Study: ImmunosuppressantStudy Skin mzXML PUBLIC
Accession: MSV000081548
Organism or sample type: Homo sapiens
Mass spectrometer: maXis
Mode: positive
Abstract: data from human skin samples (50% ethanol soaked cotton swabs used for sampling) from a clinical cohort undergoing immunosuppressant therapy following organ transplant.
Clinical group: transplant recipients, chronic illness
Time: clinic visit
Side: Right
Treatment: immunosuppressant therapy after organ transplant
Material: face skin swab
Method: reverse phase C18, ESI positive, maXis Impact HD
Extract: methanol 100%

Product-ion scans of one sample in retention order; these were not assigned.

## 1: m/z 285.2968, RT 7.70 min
mz:85.0676 int:266
mz:88.0757 int:200
mz:95.0855 int:218
mz:96.0795 int:236
mz:100.1127 int:224
mz:102.0923 int:400
mz:103.0976 int:194
mz:108.0655 int:194
mz:109.0989 int:339
mz:116.1075 int:345
mz:117.1010 int:206
mz:122.1077 int:188
mz:123.1243 int:188
mz:135.1194 int:206
mz:158.1491 int:164
mz:159.0026 int:212
mz:163.0992 int:182
mz:200.2028 int:315
mz:201.2071 int:182
mz:236.1436 int:218
mz:242.2474 int:200
mz:285.2946 int:999

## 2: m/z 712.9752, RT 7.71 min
mz:89.0607 int:23
mz:133.0863 int:65
mz:144.0773 int:15
mz:166.0897 int:16
mz:177.1120 int:35
mz:188.1026 int:12
mz:221.1374 int:13
mz:311.2945 int:999
mz:312.2974 int:217
mz:313.3001 int:30
mz:377.2141 int:23
mz:421.2415 int:15

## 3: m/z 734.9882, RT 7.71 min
mz:89.0604 int:41
mz:133.0862 int:68
mz:144.0768 int:15
mz:166.0917 int:11
mz:177.1126 int:58
mz:188.1039 int:10
mz:210.1140 int:11
mz:221.1378 int:16
mz:267.2653 int:14
mz:283.1762 int:11
mz:311.2945 int:999
mz:312.2970 int:222
mz:313.3002 int:34
mz:377.2130 int:22
mz:421.2402 int:25

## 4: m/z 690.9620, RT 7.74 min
mz:89.0603 int:21
mz:133.0862 int:62
mz:144.0773 int:11
mz:177.1120 int:33
mz:221.1383 int:13
mz:311.2943 int:999
mz:312.2976 int:197
mz:313.3003 int:21
mz:377.2145 int:15
mz:421.2400 int:11

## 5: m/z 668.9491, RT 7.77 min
mz:89.0601 int:33
mz:133.0862 int:58
mz:144.0774 int:11
mz:177.1128 int:41
mz:184.0710 int:15
mz:188.1020 int:12
mz:221.1393 int:12
mz:267.2681 int:12
mz:283.1754 int:16
mz:311.2939 int:999
mz:312.2974 int:216
mz:313.3003 int:31
mz:377.2155 int:27
mz:421.2415 int:17
mz:463.2512 int:11

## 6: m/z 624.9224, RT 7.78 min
mz:89.0606 int:15
mz:133.0863 int:37
mz:177.1117 int:18
mz:311.2942 int:999
mz:312.2974 int:184
mz:313.2999 int:19
mz:377.2140 int:19
mz:421.2398 int:11

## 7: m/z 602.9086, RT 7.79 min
mz:89.0603 int:14
mz:133.0862 int:33
mz:177.1119 int:19
mz:311.2941 int:999
mz:312.2972 int:195
mz:313.2999 int:20
mz:377.2139 int:13

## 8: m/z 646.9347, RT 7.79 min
mz:89.0599 int:37
mz:111.1170 int:11
mz:131.0715 int:12
mz:133.0865 int:57
mz:177.1119 int:33
mz:283.1758 int:16
mz:311.2935 int:999
mz:312.2966 int:251
mz:313.2996 int:18
mz:377.2115 int:39
mz:421.2409 int:24
mz:485.3066 int:12
mz:557.3611 int:13

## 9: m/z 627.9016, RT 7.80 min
mz:89.0600 int:16
mz:133.0869 int:36
mz:144.0762 int:14
mz:166.0886 int:13
mz:177.1129 int:37
mz:283.1747 int:14
mz:309.2775 int:13
mz:311.2939 int:999
mz:312.2969 int:318
mz:313.3002 int:41
mz:333.1845 int:12
mz:377.2150 int:26
mz:421.2427 int:32
mz:422.2450 int:12
mz:613.3402 int:14
mz:627.9002 int:800

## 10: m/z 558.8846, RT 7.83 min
mz:89.0605 int:20
mz:133.0865 int:29
mz:177.1118 int:18
mz:311.2951 int:999
mz:312.2980 int:186
mz:313.3004 int:23
mz:377.2145 int:18
mz:421.2418 int:12

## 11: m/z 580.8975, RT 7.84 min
mz:89.0604 int:19
mz:133.0868 int:41
mz:177.1121 int:21
mz:311.2949 int:999
mz:312.2981 int:209
mz:313.3009 int:22
mz:333.1888 int:11
mz:377.2146 int:19
mz:421.2398 int:16
mz:569.3143 int:11

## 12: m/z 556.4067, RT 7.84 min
mz:89.0605 int:17
mz:133.0866 int:32
mz:177.1122 int:16
mz:311.2949 int:999
mz:312.2980 int:166
mz:313.3008 int:15
mz:333.1890 int:10
mz:377.2148 int:17

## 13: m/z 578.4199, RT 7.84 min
mz:89.0611 int:28
mz:95.0858 int:19
mz:109.1006 int:12
mz:133.0870 int:46
mz:177.1134 int:32
mz:221.1380 int:21
mz:283.1767 int:11
mz:311.2946 int:999
mz:312.2979 int:243
mz:313.3001 int:29
mz:333.1866 int:19
mz:377.2134 int:25
mz:421.2420 int:21

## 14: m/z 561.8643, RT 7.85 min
mz:89.0599 int:12
mz:95.0862 int:11
mz:109.1022 int:11
mz:133.0865 int:30
mz:177.1124 int:15
mz:311.2949 int:999
mz:312.2978 int:355
mz:313.3006 int:43
mz:333.1900 int:15
mz:377.2148 int:29
mz:421.2409 int:26
mz:525.2849 int:13
mz:561.8630 int:947

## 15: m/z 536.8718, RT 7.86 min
mz:89.0604 int:20
mz:95.0868 int:10
mz:133.0864 int:25
mz:177.1122 int:13
mz:311.2950 int:999
mz:312.2982 int:189
mz:313.3012 int:22
mz:333.1884 int:10
mz:377.2153 int:15
mz:421.2405 int:14
mz:525.2883 int:11

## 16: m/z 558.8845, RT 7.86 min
mz:89.0608 int:25
mz:95.0858 int:23
mz:109.1018 int:16
mz:123.1177 int:12
mz:133.0868 int:46
mz:177.1116 int:26
mz:311.2943 int:999
mz:312.2976 int:221
mz:313.3000 int:33
mz:377.2156 int:13
mz:421.2401 int:15
mz:551.3058 int:11

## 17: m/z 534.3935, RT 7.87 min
mz:89.0604 int:17
mz:95.0869 int:19
mz:133.0862 int:43
mz:177.1119 int:20
mz:311.2948 int:999
mz:312.2980 int:191
mz:313.3016 int:22
mz:333.1885 int:13
mz:377.2155 int:13
mz:421.2405 int:12
mz:525.2872 int:12

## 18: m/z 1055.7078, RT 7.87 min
mz:89.0602 int:12
mz:117.0912 int:5
mz:131.0708 int:5
mz:133.0865 int:35
mz:177.1125 int:24
mz:178.1157 int:5
mz:221.1389 int:7
mz:311.2945 int:279
mz:312.2980 int:162
mz:313.3007 int:42
mz:355.3177 int:11
mz:443.3750 int:7
mz:1051.7518 int:34
mz:1052.7556 int:36
mz:1053.7574 int:11
mz:1055.7074 int:999

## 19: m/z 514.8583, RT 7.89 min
mz:89.0610 int:14
mz:95.0856 int:13
mz:109.1022 int:12
mz:133.0861 int:40
mz:177.1137 int:12
mz:311.2950 int:999
mz:312.2974 int:174
mz:313.3000 int:33
mz:333.1872 int:16
mz:377.2166 int:20
mz:421.2422 int:12

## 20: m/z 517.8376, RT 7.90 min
mz:89.0626 int:18
mz:95.0867 int:17
mz:109.1043 int:24
mz:110.1046 int:20
mz:111.0814 int:17
mz:133.0837 int:39
mz:227.1264 int:18
mz:309.2796 int:17
mz:311.2952 int:999
mz:312.2987 int:322
mz:313.3000 int:35
mz:333.1883 int:34
mz:377.2161 int:45
mz:391.1975 int:17
mz:419.2357 int:20
mz:421.2414 int:21
mz:441.2740 int:22
mz:457.2718 int:17
mz:481.2629 int:19
mz:482.2671 int:21
mz:517.8372 int:382

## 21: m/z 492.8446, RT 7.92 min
mz:81.0713 int:14
mz:89.0600 int:23
mz:95.0863 int:51
mz:109.1023 int:15
mz:125.0967 int:18
mz:133.0860 int:19
mz:177.1126 int:38
mz:265.1682 int:15
mz:289.1631 int:13
mz:311.2941 int:999
mz:312.2979 int:201
mz:313.3021 int:18
mz:333.1884 int:15
mz:377.2127 int:18
mz:409.1831 int:12
mz:419.2290 int:24
mz:421.2443 int:21
mz:457.2771 int:14
mz:481.2593 int:25
mz:482.2582 int:20
mz:484.3137 int:12

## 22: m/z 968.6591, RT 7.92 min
mz:178.1157 int:10
mz:311.2933 int:87
mz:312.2970 int:92
mz:313.3019 int:42
mz:314.3085 int:9
mz:963.7014 int:11
mz:964.7111 int:12
mz:968.6580 int:999

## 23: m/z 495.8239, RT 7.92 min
mz:82.0695 int:73
mz:101.0976 int:68
mz:109.1032 int:54
mz:121.0692 int:54
mz:141.0935 int:54
mz:148.1192 int:55
mz:184.0692 int:52
mz:187.1513 int:52
mz:209.1138 int:57
mz:223.0968 int:57
mz:251.0519 int:80
mz:251.1214 int:73
mz:277.2376 int:70
mz:281.3044 int:57
mz:311.2947 int:999
mz:312.2970 int:250
mz:323.2388 int:54
mz:333.1889 int:62
mz:340.2357 int:61
mz:419.2315 int:71
mz:423.2521 int:57
mz:447.3399 int:66
mz:471.3243 int:54
mz:481.3250 int:54
mz:483.3544 int:68
mz:493.2291 int:54
mz:493.3456 int:203
mz:495.8233 int:237

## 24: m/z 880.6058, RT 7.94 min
mz:311.2942 int:41
mz:312.2978 int:41
mz:313.3011 int:21
mz:880.6062 int:999

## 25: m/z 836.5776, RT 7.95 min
mz:311.2947 int:43
mz:312.2977 int:52
mz:313.3004 int:22
mz:836.5799 int:999

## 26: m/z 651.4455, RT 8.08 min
mz:133.0834 int:68
mz:135.0779 int:84
mz:171.1048 int:59
mz:175.0925 int:69
mz:184.0743 int:107
mz:184.0935 int:88
mz:197.0793 int:85
mz:211.0933 int:134
mz:213.1132 int:98
mz:223.1294 int:81
mz:227.1254 int:102
mz:235.7767 int:58
mz:267.1677 int:66
mz:277.1779 int:71
mz:283.2614 int:75
mz:311.2934 int:244
mz:313.2756 int:58
mz:315.1730 int:61
mz:339.3185 int:88
mz:395.2062 int:160
mz:441.3549 int:97
mz:477.3535 int:131
mz:478.3563 int:65
mz:491.3279 int:61
mz:505.3481 int:65
mz:570.3198 int:68
mz:649.4337 int:272
mz:651.4458 int:999

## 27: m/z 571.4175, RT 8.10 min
mz:105.0704 int:12
mz:109.1011 int:8
mz:125.0900 int:10
mz:137.0952 int:9
mz:139.1064 int:10
mz:167.0935 int:10
mz:173.0090 int:8
mz:177.0902 int:8
mz:181.0766 int:9
mz:189.1288 int:9
mz:193.0904 int:8
mz:219.2082 int:8
mz:233.1144 int:14
mz:255.1228 int:8
mz:261.1362 int:9
mz:262.2331 int:9
mz:287.1465 int:18
mz:301.1337 int:9
mz:311.2977 int:12
mz:312.3020 int:13
mz:313.2975 int:22
mz:317.1766 int:13
mz:325.2899 int:8
mz:373.2267 int:9
mz:568.3713 int:23
mz:568.8630 int:12
mz:569.3611 int:19
mz:571.4172 int:999

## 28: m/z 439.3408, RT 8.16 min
mz:95.0864 int:101
mz:101.0576 int:55
mz:107.0867 int:110
mz:123.0812 int:65
mz:135.0797 int:65
mz:137.1055 int:60
mz:147.1213 int:74
mz:149.0922 int:62
mz:149.1347 int:82
mz:161.1318 int:63
mz:163.1503 int:77
mz:175.1490 int:96
mz:177.1195 int:57
mz:177.1646 int:106
mz:195.1492 int:67
mz:215.1496 int:63
mz:217.1956 int:70
mz:233.1878 int:75
mz:270.2330 int:60
mz:283.2102 int:58
mz:299.2336 int:89
mz:301.2169 int:58
mz:313.2973 int:55
mz:345.1631 int:69
mz:353.3208 int:57
mz:376.1953 int:58
mz:421.3502 int:58
mz:439.3445 int:999

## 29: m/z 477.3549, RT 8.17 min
mz:86.9996 int:73
mz:119.0855 int:64
mz:135.0415 int:62
mz:141.0461 int:58
mz:165.1274 int:60
mz:185.1351 int:62
mz:199.0295 int:69
mz:204.0646 int:64
mz:207.0941 int:60
mz:209.1137 int:64
mz:233.0781 int:60
mz:280.1297 int:62
mz:283.2581 int:60
mz:325.3099 int:43
mz:457.3392 int:58
mz:475.3484 int:88
mz:477.3524 int:999

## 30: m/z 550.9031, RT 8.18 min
mz:117.0928 int:332
mz:133.0849 int:296
mz:173.1530 int:267
mz:191.0700 int:162
mz:211.0947 int:188
mz:233.1730 int:184
mz:273.1630 int:177
mz:341.3033 int:188
mz:371.2379 int:173
mz:429.2783 int:220
mz:445.3031 int:256
mz:485.3411 int:162
mz:487.3324 int:162
mz:503.3423 int:252
mz:549.3733 int:999

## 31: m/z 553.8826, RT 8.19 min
mz:115.1164 int:27
mz:123.1199 int:31
mz:159.1057 int:27
mz:167.0729 int:28
mz:167.1033 int:31
mz:173.1540 int:69
mz:211.0956 int:62
mz:267.1227 int:41
mz:268.1221 int:31
mz:295.1514 int:29
mz:311.2227 int:33
mz:311.2941 int:42
mz:341.3095 int:40
mz:369.2750 int:56
mz:389.2483 int:29
mz:427.3175 int:31
mz:487.3361 int:33
mz:505.3337 int:50
mz:545.4711 int:29
mz:550.6274 int:33
mz:551.3234 int:37
mz:551.3907 int:390
mz:551.6262 int:67
mz:552.2922 int:29
mz:553.8832 int:999

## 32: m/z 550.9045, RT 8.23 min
mz:82.0768 int:214
mz:113.1145 int:260
mz:125.0567 int:214
mz:165.0535 int:240
mz:197.0764 int:221
mz:223.0893 int:292
mz:237.2286 int:234
mz:277.1516 int:246
mz:293.1707 int:324
mz:298.3450 int:208
mz:299.0753 int:370
mz:311.2916 int:253
mz:361.2369 int:208
mz:369.2630 int:240
mz:371.2293 int:292
mz:429.2699 int:337
mz:505.3363 int:234
mz:548.4033 int:428
mz:549.3759 int:999

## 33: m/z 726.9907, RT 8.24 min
mz:90.0689 int:52
mz:95.0828 int:51
mz:133.0836 int:101
mz:134.0933 int:57
mz:144.0755 int:70
mz:145.1028 int:45
mz:151.1114 int:53
mz:167.0680 int:44
mz:177.1066 int:106
mz:189.1093 int:74
mz:189.1537 int:50
mz:191.1061 int:79
mz:209.1186 int:47
mz:210.1198 int:45
mz:221.1393 int:54
mz:283.2702 int:44
mz:311.2947 int:348
mz:312.2971 int:57
mz:339.3256 int:999
mz:340.3296 int:170
mz:341.3364 int:72
mz:401.2275 int:58
mz:472.4148 int:69
mz:557.3757 int:53
mz:685.4308 int:90
mz:723.4725 int:48
mz:724.4927 int:64
mz:725.4116 int:48

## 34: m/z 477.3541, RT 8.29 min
mz:107.0889 int:66
mz:109.0940 int:68
mz:133.1010 int:79
mz:147.1197 int:72
mz:191.0708 int:52
mz:201.1618 int:70
mz:203.1438 int:68
mz:249.0622 int:75
mz:250.0744 int:68
mz:289.1367 int:68
mz:306.1276 int:150
mz:329.3211 int:72
mz:331.1885 int:72
mz:361.2032 int:197
mz:362.1974 int:63
mz:363.1903 int:111
mz:461.4023 int:72
mz:475.2705 int:72
mz:477.3541 int:999

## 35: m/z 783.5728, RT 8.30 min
mz:86.0955 int:38
mz:125.0921 int:49
mz:131.0868 int:76
mz:143.9820 int:39
mz:149.0948 int:54
mz:156.0756 int:41
mz:175.1311 int:52
mz:184.0706 int:75
mz:189.0164 int:86
mz:207.0223 int:39
mz:219.1431 int:45
mz:232.1455 int:41
mz:267.1658 int:45
mz:281.1703 int:68
mz:299.0639 int:62
mz:301.1444 int:44
mz:309.1748 int:45
mz:311.2948 int:118
mz:371.2481 int:41
mz:391.3166 int:43
mz:393.2970 int:999
mz:394.2991 int:194
mz:413.2646 int:743
mz:414.2695 int:151
mz:468.2978 int:41
mz:697.1296 int:41
mz:780.5085 int:47
mz:781.5061 int:82

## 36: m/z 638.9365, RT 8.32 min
mz:81.0694 int:22
mz:95.0857 int:37
mz:97.1026 int:34
mz:117.0946 int:24
mz:133.0866 int:81
mz:151.1076 int:42
mz:177.1120 int:40
mz:207.1343 int:25
mz:211.0961 int:48
mz:213.1227 int:21
mz:243.1714 int:21
mz:311.2932 int:210
mz:312.2974 int:43
mz:333.1926 int:23
mz:339.3256 int:999
mz:340.3299 int:269
mz:341.3281 int:44
mz:378.2062 int:32
mz:383.2382 int:22
mz:393.2221 int:21
mz:419.2181 int:24
mz:421.2402 int:30
mz:471.2968 int:20
mz:481.3843 int:21
mz:493.3455 int:23
mz:635.4479 int:32
mz:636.4430 int:23

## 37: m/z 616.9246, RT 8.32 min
mz:89.0617 int:23
mz:109.1030 int:27
mz:113.0626 int:20
mz:131.0711 int:30
mz:133.0865 int:71
mz:177.1129 int:59
mz:221.1372 int:18
mz:227.1243 int:16
mz:262.1413 int:16
mz:311.2919 int:17
mz:333.1692 int:30
mz:335.1792 int:26
mz:337.3184 int:15
mz:339.2565 int:24
mz:339.3250 int:999
mz:339.3788 int:21
mz:340.3278 int:340
mz:341.3350 int:34
mz:377.2200 int:16
mz:383.3563 int:16
mz:409.3468 int:22
mz:421.2383 int:22
mz:427.3588 int:19
mz:513.3488 int:15
mz:555.3842 int:17
mz:615.4232 int:28

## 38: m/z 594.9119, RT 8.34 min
mz:89.0607 int:48
mz:95.0853 int:24
mz:111.1219 int:20
mz:133.0858 int:90
mz:144.0755 int:18
mz:165.1185 int:15
mz:177.1122 int:54
mz:195.1204 int:19
mz:199.0972 int:23
mz:239.1459 int:17
mz:311.2447 int:14
mz:311.2943 int:99
mz:312.2991 int:33
mz:333.1870 int:19
mz:339.3257 int:999
mz:340.3295 int:240
mz:341.3295 int:64
mz:377.2125 int:59
mz:421.2445 int:23
mz:485.3082 int:19
mz:498.3420 int:15
mz:525.2908 int:30
mz:529.3360 int:14
mz:546.3407 int:15
mz:569.3188 int:28
mz:570.3148 int:17
mz:591.4203 int:27
mz:593.4085 int:40

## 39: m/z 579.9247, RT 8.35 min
mz:115.1104 int:494
mz:117.0927 int:366
mz:173.1533 int:999
mz:233.1758 int:409
mz:239.1381 int:201
mz:255.1567 int:181
mz:311.2224 int:312
mz:331.2106 int:193
mz:339.3258 int:370
mz:340.3311 int:262
mz:369.2628 int:270
mz:371.2392 int:355
mz:387.2768 int:193
mz:389.2487 int:239
mz:390.2527 int:185
mz:429.2779 int:347
mz:487.3238 int:212
mz:505.3255 int:216
mz:543.3818 int:259
mz:564.3752 int:193
mz:576.3848 int:255
mz:576.8812 int:340
mz:577.4042 int:663
mz:578.4149 int:501

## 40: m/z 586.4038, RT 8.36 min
mz:99.0497 int:109
mz:127.0767 int:116
mz:133.1026 int:109
mz:137.0971 int:165
mz:149.0976 int:141
mz:153.0882 int:113
mz:155.0693 int:158
mz:183.1017 int:145
mz:195.1028 int:183
mz:213.1130 int:126
mz:233.1149 int:173
mz:263.1613 int:281
mz:267.1541 int:116
mz:275.1623 int:178
mz:283.2591 int:123
mz:293.1716 int:141
mz:294.1763 int:192
mz:307.1917 int:254
mz:331.1488 int:121
mz:333.1672 int:380
mz:339.3310 int:244
mz:340.3251 int:195
mz:347.2579 int:252
mz:553.3680 int:207
mz:582.9042 int:999
mz:583.4083 int:964
mz:583.9045 int:621
mz:584.4122 int:200

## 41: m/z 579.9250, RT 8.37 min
mz:115.1118 int:264
mz:151.0762 int:275
mz:173.1519 int:999
mz:231.1988 int:227
mz:283.2639 int:227
mz:311.2205 int:345
mz:311.2935 int:308
mz:313.2027 int:245
mz:331.2137 int:197
mz:369.2623 int:546
mz:371.2384 int:215
mz:389.2473 int:197
mz:389.2740 int:189
mz:427.2913 int:256
mz:429.2826 int:197
mz:430.2875 int:204
mz:487.3166 int:245
mz:501.3653 int:189
mz:519.3555 int:215
mz:543.3936 int:193
mz:576.8823 int:286
mz:577.4067 int:720
mz:578.4105 int:297

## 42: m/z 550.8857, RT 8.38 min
mz:95.0863 int:22
mz:113.0658 int:23
mz:133.0874 int:37
mz:177.1131 int:31
mz:222.1431 int:18
mz:277.2961 int:16
mz:293.1370 int:19
mz:311.2942 int:131
mz:312.2975 int:35
mz:333.1910 int:16
mz:339.3253 int:999
mz:340.3294 int:298
mz:341.3330 int:24
mz:377.2146 int:36
mz:378.2174 int:20
mz:421.2457 int:26
mz:465.2702 int:16
mz:466.2816 int:16
mz:499.3277 int:21
mz:525.2949 int:25

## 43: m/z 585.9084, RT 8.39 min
mz:123.0841 int:94
mz:135.1159 int:70
mz:149.0965 int:70
mz:175.1479 int:54
mz:183.0989 int:115
mz:184.8943 int:54
mz:193.0842 int:97
mz:195.1006 int:97
mz:211.0970 int:88
mz:263.1638 int:185
mz:269.1865 int:72
mz:275.1654 int:96
mz:277.1813 int:85
mz:283.2395 int:66
mz:283.2652 int:94
mz:289.1000 int:57
mz:293.1710 int:70
mz:295.1796 int:54
mz:295.3125 int:54
mz:331.1542 int:79
mz:333.1670 int:335
mz:347.2567 int:90
mz:409.3414 int:66
mz:582.3996 int:393
mz:582.9019 int:999
mz:583.4034 int:652
mz:583.9011 int:241
mz:584.4001 int:76

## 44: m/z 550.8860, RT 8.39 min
mz:85.1099 int:32
mz:95.0459 int:29
mz:109.1025 int:62
mz:123.1178 int:31
mz:133.0837 int:50
mz:142.9368 int:52
mz:144.0659 int:37
mz:175.1005 int:28
mz:177.1117 int:45
mz:179.1165 int:31
mz:181.0878 int:30
mz:181.1254 int:28
mz:223.0909 int:28
mz:225.0434 int:28
mz:233.1179 int:43
mz:253.2113 int:28
mz:283.2650 int:38
mz:293.1685 int:34
mz:311.2919 int:61
mz:339.3253 int:999
mz:340.3260 int:359
mz:341.3277 int:59
mz:423.3219 int:33
mz:463.2473 int:35
mz:502.8190 int:58
mz:548.4034 int:53
mz:549.2689 int:28

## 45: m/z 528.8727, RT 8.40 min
mz:89.0604 int:49
mz:109.1004 int:30
mz:125.0579 int:21
mz:133.0851 int:28
mz:135.0809 int:22
mz:142.9403 int:67
mz:147.0402 int:21
mz:153.1318 int:24
mz:167.1032 int:36
mz:171.1205 int:22
mz:176.1138 int:20
mz:177.1121 int:52
mz:207.1048 int:26
mz:209.1178 int:44
mz:227.1319 int:28
mz:333.1888 int:27
mz:339.3251 int:999
mz:340.3278 int:226
mz:341.3304 int:38
mz:377.2111 int:23
mz:421.2223 int:22
mz:481.2679 int:27
mz:511.3985 int:21
mz:525.2924 int:39

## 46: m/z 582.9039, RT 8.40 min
mz:80.0560 int:67
mz:93.0731 int:53
mz:98.0671 int:61
mz:101.0678 int:51
mz:129.0599 int:50
mz:129.0770 int:51
mz:133.1047 int:59
mz:137.0452 int:51
mz:147.0668 int:54
mz:167.1073 int:79
mz:173.1535 int:71
mz:183.1018 int:95
mz:185.1299 int:54
mz:185.8813 int:51
mz:195.1006 int:70
mz:214.1518 int:54
mz:221.1528 int:57
mz:263.1665 int:71
mz:305.2245 int:53
mz:311.2189 int:51
mz:311.2937 int:76
mz:313.1929 int:78
mz:347.2604 int:51
mz:369.2606 int:71
mz:509.3576 int:64
mz:563.3859 int:53
mz:580.4209 int:67
mz:582.9045 int:999

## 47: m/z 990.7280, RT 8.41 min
mz:87.0462 int:12
mz:89.0594 int:25
mz:117.0917 int:14
mz:131.0708 int:11
mz:133.0867 int:140
mz:149.0912 int:11
mz:177.1116 int:73
mz:209.1174 int:10
mz:222.1382 int:11
mz:293.2807 int:12
mz:337.3089 int:12
mz:339.3251 int:999
mz:340.3280 int:220
mz:341.3324 int:28
mz:371.2289 int:11
mz:383.3486 int:25
mz:384.3535 int:14
mz:427.3765 int:11
mz:471.4023 int:28
mz:533.3770 int:29
mz:534.3783 int:15
mz:589.4040 int:18
mz:973.6990 int:16
mz:974.6973 int:14
mz:987.6607 int:15
mz:988.6603 int:15
mz:988.7120 int:13
mz:990.7297 int:117

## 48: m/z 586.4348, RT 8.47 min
mz:83.0411 int:153
mz:99.0412 int:144
mz:124.1185 int:153
mz:135.0820 int:149
mz:151.1136 int:162
mz:165.0865 int:255
mz:167.1074 int:149
mz:181.0931 int:153
mz:203.1100 int:149
mz:213.1619 int:170
mz:227.1327 int:166
mz:259.1785 int:149
mz:263.1603 int:217
mz:283.2565 int:344
mz:284.2602 int:149
mz:297.2353 int:149
mz:303.1249 int:183
mz:303.1526 int:238
mz:317.1726 int:319
mz:333.1672 int:242
mz:333.2069 int:153
mz:334.1709 int:174
mz:412.3674 int:166
mz:461.4370 int:153
mz:514.3928 int:157
mz:583.3607 int:272
mz:584.3923 int:242
mz:586.4304 int:999

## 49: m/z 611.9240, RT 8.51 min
mz:115.1129 int:18
mz:173.1525 int:60
mz:179.1020 int:17
mz:231.1907 int:17
mz:255.1585 int:26
mz:273.1664 int:18
mz:281.1705 int:18
mz:283.2637 int:32
mz:311.2195 int:17
mz:331.2073 int:19
mz:359.1866 int:17
mz:369.2595 int:19
mz:371.2379 int:30
mz:411.3633 int:27
mz:428.3166 int:19
mz:429.2825 int:38
mz:429.3782 int:17
mz:445.3141 int:22
mz:546.3640 int:17
mz:608.4502 int:21
mz:609.4338 int:26
mz:611.9244 int:999

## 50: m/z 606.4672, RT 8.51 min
mz:115.1133 int:310
mz:117.0924 int:999
mz:133.0872 int:284
mz:173.1535 int:984
mz:175.1333 int:213
mz:185.1415 int:176
mz:231.1932 int:453
mz:232.2033 int:240
mz:233.1731 int:240
mz:255.2259 int:206
mz:283.2668 int:206
mz:311.2202 int:307
mz:321.1600 int:161
mz:323.1782 int:168
mz:333.1722 int:296
mz:347.2173 int:183
mz:348.2241 int:180
mz:349.1989 int:262
mz:369.2614 int:408
mz:371.2390 int:299
mz:427.3038 int:307
mz:429.2787 int:573
mz:445.3070 int:247
mz:506.3306 int:180
mz:603.4168 int:322
mz:604.4207 int:273

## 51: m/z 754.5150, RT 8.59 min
mz:87.0446 int:639
mz:117.0910 int:999
mz:175.1338 int:451
mz:203.1287 int:961
mz:215.1146 int:308
mz:227.1273 int:338
mz:245.1515 int:346
mz:255.1502 int:368
mz:267.1581 int:406
mz:273.1742 int:308
mz:283.2665 int:593
mz:289.1652 int:300
mz:299.0611 int:466
mz:311.2923 int:751
mz:356.0737 int:346
mz:359.2106 int:308
mz:399.2300 int:330
mz:415.2399 int:360
mz:417.2465 int:383
mz:427.2357 int:353
mz:441.2977 int:315
mz:493.7823 int:330
mz:498.6042 int:330
mz:597.3513 int:308
mz:715.4673 int:376
mz:733.4734 int:436
mz:751.5275 int:751
mz:752.5203 int:714
